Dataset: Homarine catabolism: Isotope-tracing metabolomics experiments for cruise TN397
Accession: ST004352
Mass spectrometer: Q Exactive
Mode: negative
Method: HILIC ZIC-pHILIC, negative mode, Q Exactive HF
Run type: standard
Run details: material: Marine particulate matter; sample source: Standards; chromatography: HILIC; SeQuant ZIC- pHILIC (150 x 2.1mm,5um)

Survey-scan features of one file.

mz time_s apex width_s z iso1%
363.091 726 5.4e4 9 - -
171.138 726 5.0e4 21 - -
306.077 726 4.6e4 10 - -
99.055 726 4.5e4 7 - -
93.000 727 5.9e4 38 - -
516.205 727 5.5e4 6 - -
151.062 727 3.7e4 14 - -
115.050 727 3.5e4 6 - -
122.035 728 2.4e5 10 - -
165.078 728 5.1e4 18 - -
158.046 728 4.6e4 9 - -
95.060 728 4.1e4 7 - -
474.147 728 3.9e4 10 - -
183.067 728 3.6e4 12 - -
239.106 728 3.2e4 6 - -
404.105 729 1.5e5 11 - -
363.079 729 7.0e4 10 - -
91.039 729 5.2e4 25 - -
139.050 730 5.7e4 19 - -
122.984 730 3.9e4 14 - -
377.086 731 9.2e4 15 - -
182.058 732 1.7e5 17 - -
137.046 732 5.8e4 13 - -
84.027 732 4.7e4 12 - -
78.958 733 1.5e5 21 - -
92.032 733 5.4e4 6 - -
95.961 733 4.2e4 16 - -
244.059 734 2.1e5 18 - -
82.960 736 6.8e4 19 - -
122.035 737 2.8e5 9 - -
152.046 737 9.3e4 19 - -
135.030 737 8.3e4 12 - -
123.019 737 7.4e4 15 - -
216.089 737 7.2e4 14 - -
135.055 737 7.0e4 15 - -
108.039 737 6.6e4 26 - -
333.066 737 6.6e4 8 - -
138.030 737 6.2e4 21 - -
283.637 737 3.6e4 41 - -
135.067 738 6.3e4 10 - -
